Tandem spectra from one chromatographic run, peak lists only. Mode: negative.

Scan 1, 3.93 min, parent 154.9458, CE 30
abundant | 154.9457
low abundance | 72.9911 / 91.0234 / 109.0334 / 135.8294

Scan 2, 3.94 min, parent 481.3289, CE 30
abundant | 107.9131 / 391.2337 / 420.9085
less abundant | 74.5931

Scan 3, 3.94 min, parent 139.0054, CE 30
abundant | 96.9585 / 139.0054
less abundant | 73.6207 / 74.8421

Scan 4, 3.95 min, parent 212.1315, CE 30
abundant | 92.0489 / 136.0420 / 140.9999 / 146.0959 / 148.1115
less abundant | 134.0267 / 156.0107

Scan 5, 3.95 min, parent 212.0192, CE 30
abundant | 92.0489 / 136.0420 / 140.9998 / 146.0958 / 148.1116
less abundant | 156.0107

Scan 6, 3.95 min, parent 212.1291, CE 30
abundant | 92.0489 / 140.9999 / 146.0958 / 148.1115
less abundant | 134.0267 / 136.0421 / 156.0108

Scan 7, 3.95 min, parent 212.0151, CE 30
abundant | 92.0489 / 140.9999 / 146.0959 / 148.1115
less abundant | 134.0266 / 136.0420 / 156.0107

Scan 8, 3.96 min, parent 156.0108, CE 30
abundant | 92.0489 / 156.0108
low abundance | 78.9717 / 79.9795

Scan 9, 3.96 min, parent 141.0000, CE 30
abundant | 99.5219

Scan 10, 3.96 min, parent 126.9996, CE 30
abundant | 72.3836

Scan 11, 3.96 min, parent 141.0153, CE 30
abundant | 72.9478 / 79.9859 / 81.0227 / 81.0907 / 83.9105 / 91.9715 / 93.9668 / 96.9663 / 104.9815 / 106.1276 / 123.9902 / 127.0432 / 134.0777 / 138.8817

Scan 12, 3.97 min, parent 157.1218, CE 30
abundant | 113.9245 / 157.1218
less abundant | 93.0521 / 98.9376
low abundance | 96.9748

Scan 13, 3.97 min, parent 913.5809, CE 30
abundant | 257.1533 / 913.5805
less abundant | 277.1805 / 605.3807
low abundance | 97.0192 / 638.5027 / 664.7354

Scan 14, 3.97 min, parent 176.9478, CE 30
abundant | 156.9414
less abundant | 94.9789 / 158.9366 / 176.9480

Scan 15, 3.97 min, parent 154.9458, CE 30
abundant | 154.9457
low abundance | 72.9915

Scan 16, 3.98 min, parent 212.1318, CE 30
abundant | 92.0490 / 140.9999 / 146.0958 / 148.1116
less abundant | 134.0266 / 136.0422 / 156.0107

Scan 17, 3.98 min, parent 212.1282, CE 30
abundant | 92.0490 / 140.9999 / 146.0959 / 148.1115
less abundant | 134.0266 / 136.0420 / 156.0108

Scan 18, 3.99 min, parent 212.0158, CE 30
abundant | 92.0490 / 140.9998 / 146.0959 / 148.1116
less abundant | 136.0419 / 156.0111

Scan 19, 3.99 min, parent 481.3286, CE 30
abundant | 150.8532 / 172.0224 / 203.1136 / 225.8958 / 270.0986 / 376.2889 / 391.2320 / 414.3586

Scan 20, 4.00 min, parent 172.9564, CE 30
abundant | 154.9457
less abundant | 172.9564

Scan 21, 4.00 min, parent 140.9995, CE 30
abundant | 70.6665 / 78.8417 / 132.9557 / 133.2785

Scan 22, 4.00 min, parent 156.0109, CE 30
abundant | 92.0489 / 156.0109
low abundance | 78.9720 / 79.9796

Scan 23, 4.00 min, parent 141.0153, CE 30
abundant | 79.0616 / 81.9803 / 84.0759 / 91.9589 / 94.1327 / 104.0467 / 118.0219 / 122.8859 / 123.0325 / 127.9042 / 141.0192

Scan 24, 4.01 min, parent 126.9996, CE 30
abundant | 118.5217 / 119.4941

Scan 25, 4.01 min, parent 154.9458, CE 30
abundant | 154.9458
low abundance | 72.9915 / 152.9033

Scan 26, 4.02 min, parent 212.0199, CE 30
abundant | 92.0489 / 140.9999 / 146.0958 / 148.1116
less abundant | 134.0265 / 136.0419 / 156.0110
low abundance | 93.0328

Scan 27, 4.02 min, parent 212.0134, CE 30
abundant | 92.0490 / 136.0421 / 140.9999 / 146.0959 / 148.1116
less abundant | 134.0263 / 156.0108 / 212.0130

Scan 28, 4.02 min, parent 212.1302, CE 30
abundant | 92.0490 / 136.0421 / 140.9999 / 146.0960 / 148.1116
less abundant | 134.0266 / 156.0109

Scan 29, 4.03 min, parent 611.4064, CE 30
abundant | 184.0161 / 189.2213 / 250.1322 / 508.9041

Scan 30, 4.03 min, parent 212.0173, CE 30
abundant | 92.0490 / 140.9998 / 146.0958 / 148.1115
less abundant | 136.0422 / 156.0108
low abundance | 134.0268

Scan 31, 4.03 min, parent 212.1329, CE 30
abundant | 92.0489 / 136.0421 / 140.9999 / 146.0958 / 148.1115
less abundant | 156.0109
low abundance | 134.0260

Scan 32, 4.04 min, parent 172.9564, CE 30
abundant | 154.9457
less abundant | 172.9563
low abundance | 76.9685

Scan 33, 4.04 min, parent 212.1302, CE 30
abundant | 92.0489 / 140.9999 / 146.0958 / 148.1116
less abundant | 134.0266 / 136.0421 / 156.0109

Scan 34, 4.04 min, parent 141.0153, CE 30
abundant | 76.8294 / 78.9025 / 79.7031 / 83.8697

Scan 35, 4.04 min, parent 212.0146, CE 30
abundant | 92.0489 / 140.9998 / 146.0959 / 148.1116
less abundant | 136.0423 / 156.0110 / 212.0130

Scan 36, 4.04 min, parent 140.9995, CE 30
abundant | 88.0270 / 126.8195

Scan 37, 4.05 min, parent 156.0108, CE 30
abundant | 92.0489 / 156.0109
low abundance | 78.9715 / 79.9797 / 151.9818

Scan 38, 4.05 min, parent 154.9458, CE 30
abundant | 154.9457
low abundance | 72.9913 / 142.9991

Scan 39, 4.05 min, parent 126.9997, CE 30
abundant | 70.7059 / 82.5773 / 96.1856 / 97.0878

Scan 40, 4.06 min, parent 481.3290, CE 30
abundant | 82.1114 / 126.0302 / 304.2186 / 355.3765 / 391.2343

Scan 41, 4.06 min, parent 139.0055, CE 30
abundant | 96.9586
less abundant | 102.5228 / 133.4556 / 139.0054

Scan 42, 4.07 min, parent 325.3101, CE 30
abundant | 325.3099
low abundance | 104.9553

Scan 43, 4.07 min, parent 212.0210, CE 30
abundant | 92.0489 / 140.9998 / 146.0959 / 148.1116
less abundant | 136.0421 / 156.0108 / 212.0248
low abundance | 93.0329 / 134.0264

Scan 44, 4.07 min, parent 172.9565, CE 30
abundant | 154.9457
less abundant | 172.9564

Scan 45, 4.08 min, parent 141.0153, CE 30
abundant | 77.5438 / 77.8482

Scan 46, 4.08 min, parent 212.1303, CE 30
abundant | 92.0489 / 140.9998 / 146.0958 / 148.1115 / 156.0110
less abundant | 134.0268 / 136.0421

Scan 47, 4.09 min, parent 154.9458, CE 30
abundant | 154.9458
low abundance | 72.9916

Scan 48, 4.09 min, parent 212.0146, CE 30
abundant | 92.0490 / 141.0000 / 146.0960 / 148.1116
less abundant | 134.0268 / 136.0420 / 156.0108

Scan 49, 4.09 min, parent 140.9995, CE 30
abundant | 82.1289

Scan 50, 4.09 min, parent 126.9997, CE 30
abundant | 78.6040 / 79.6016 / 87.1998 / 90.4434 / 96.6750 / 124.6591

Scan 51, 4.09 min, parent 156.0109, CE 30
abundant | 92.0490 / 156.0109
low abundance | 78.9716 / 79.9794

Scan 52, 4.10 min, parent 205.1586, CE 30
abundant | 205.1584
low abundance | 160.9307 / 167.1334 / 203.0992

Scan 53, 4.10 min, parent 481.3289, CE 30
abundant | 244.0059 / 321.9747 / 355.8373 / 391.2322

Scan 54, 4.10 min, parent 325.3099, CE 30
abundant | 325.3098
less abundant | 325.1834
low abundance | 325.2158

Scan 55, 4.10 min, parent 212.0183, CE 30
abundant | 92.0489 / 140.9999 / 146.0959 / 148.1116
less abundant | 136.0422 / 156.0109
low abundance | 134.0265

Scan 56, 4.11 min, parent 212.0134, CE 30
abundant | 92.0490 / 140.9999 / 146.0958 / 148.1115
less abundant | 136.0420 / 156.0111

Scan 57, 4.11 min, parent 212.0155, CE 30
abundant | 92.0489 / 140.9999 / 146.0959 / 148.1116
less abundant | 134.0266 / 136.0421 / 156.0108

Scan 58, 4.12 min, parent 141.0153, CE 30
abundant | 75.7573 / 95.8152 / 98.7156

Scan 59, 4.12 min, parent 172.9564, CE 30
abundant | 154.9457
less abundant | 172.9564

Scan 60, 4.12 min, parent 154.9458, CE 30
abundant | 154.9458
low abundance | 72.9913

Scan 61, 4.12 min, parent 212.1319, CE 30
abundant | 92.0490 / 136.0422 / 140.9998 / 146.0959 / 148.1116
less abundant | 156.0109
low abundance | 134.0264

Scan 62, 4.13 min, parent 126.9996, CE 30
abundant | 107.0820 / 122.9346

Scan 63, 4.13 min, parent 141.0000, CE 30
abundant | 81.7927 / 112.5809 / 117.9829 / 133.6228 / 137.3239

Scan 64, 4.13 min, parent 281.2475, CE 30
abundant | 281.2475
low abundance | 116.9709

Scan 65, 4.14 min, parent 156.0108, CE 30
abundant | 92.0489 / 156.0109
low abundance | 78.9718 / 79.9796

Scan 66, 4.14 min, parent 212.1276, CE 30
abundant | 92.0490 / 136.0421 / 141.0000 / 146.0960 / 148.1116
less abundant | 134.0263 / 156.0110

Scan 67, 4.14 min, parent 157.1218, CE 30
abundant | 113.9244 / 157.1217
less abundant | 75.0072 / 93.0523 / 98.9378
low abundance | 96.9743

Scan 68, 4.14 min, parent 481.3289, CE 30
abundant | 197.1223 / 304.2050 / 391.2329
less abundant | 119.8925

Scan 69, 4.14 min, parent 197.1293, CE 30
abundant | 73.4654 / 137.5340 / 154.9459 / 176.9270

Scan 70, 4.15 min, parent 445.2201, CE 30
abundant | 313.2557 / 331.2669
less abundant | 225.1089 / 344.1688

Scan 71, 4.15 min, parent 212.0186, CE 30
abundant | 92.0489 / 136.0421 / 140.9998 / 146.0959 / 148.1115
less abundant | 134.0264 / 156.0108

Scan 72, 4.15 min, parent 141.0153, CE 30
abundant | 70.7533 / 77.8379 / 85.9109

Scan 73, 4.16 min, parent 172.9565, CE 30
abundant | 154.9457
less abundant | 172.9563
low abundance | 76.9683

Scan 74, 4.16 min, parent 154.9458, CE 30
abundant | 154.9458
low abundance | 72.9913

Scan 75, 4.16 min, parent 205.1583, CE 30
abundant | 205.1585
low abundance | 88.0590 / 157.8701

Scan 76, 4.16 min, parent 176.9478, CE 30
abundant | 156.9415
less abundant | 94.9792 / 158.9367 / 176.9486

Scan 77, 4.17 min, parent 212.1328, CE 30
abundant | 92.0489 / 140.9999 / 146.0958 / 148.1116
less abundant | 134.0263 / 136.0421 / 156.0108 / 212.1348

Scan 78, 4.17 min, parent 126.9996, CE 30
abundant | 86.8687

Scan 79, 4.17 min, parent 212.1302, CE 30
abundant | 92.0490 / 140.9999 / 146.0959 / 148.1116
less abundant | 136.0420 / 156.0109
low abundance | 134.0265

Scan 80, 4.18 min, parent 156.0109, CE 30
abundant | 92.0489 / 156.0109
low abundance | 78.9718 / 79.9795

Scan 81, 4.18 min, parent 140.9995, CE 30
abundant | 105.8287

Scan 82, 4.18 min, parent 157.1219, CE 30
abundant | 113.9244 / 157.1218
less abundant | 75.0071 / 98.9374
low abundance | 93.0524 / 96.9748 / 113.1552

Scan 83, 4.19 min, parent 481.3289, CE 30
abundant | 109.9548 / 185.2081 / 201.1586 / 208.8780 / 391.2323

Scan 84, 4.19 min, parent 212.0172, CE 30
abundant | 92.0489 / 136.0421 / 140.9998 / 146.0959 / 148.1116 / 156.0111
less abundant | 134.0266

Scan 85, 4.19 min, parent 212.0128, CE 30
abundant | 92.0489 / 136.0422 / 140.9998 / 146.0958 / 148.1116
less abundant | 156.0109 / 212.0116
low abundance | 134.0267

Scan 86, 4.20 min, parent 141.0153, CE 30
abundant | 91.3648 / 94.7885 / 95.2124 / 98.7366 / 103.6904 / 117.3038 / 137.2195

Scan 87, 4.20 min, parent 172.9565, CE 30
abundant | 154.9457
less abundant | 172.9563
low abundance | 76.9684

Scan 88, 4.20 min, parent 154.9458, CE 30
abundant | 154.9457
low abundance | 72.9916

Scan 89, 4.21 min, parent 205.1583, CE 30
abundant | 205.1586
low abundance | 201.2411 / 201.2584

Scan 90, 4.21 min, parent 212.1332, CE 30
abundant | 92.0489 / 141.0000 / 146.0960 / 148.1116
less abundant | 136.0421 / 156.0110

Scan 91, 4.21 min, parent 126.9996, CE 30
abundant | 86.7983 / 87.4718

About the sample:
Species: Homo sapiens
Acquired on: Thermo Q Exactive Plus Orbitrap
Preparation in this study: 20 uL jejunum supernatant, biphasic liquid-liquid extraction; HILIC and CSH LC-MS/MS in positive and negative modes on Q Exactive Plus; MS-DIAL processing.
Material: jejunum lumen supernatant
Time: time point 12
Method: CSH, negative mode
Run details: factor: Time point 12
Title: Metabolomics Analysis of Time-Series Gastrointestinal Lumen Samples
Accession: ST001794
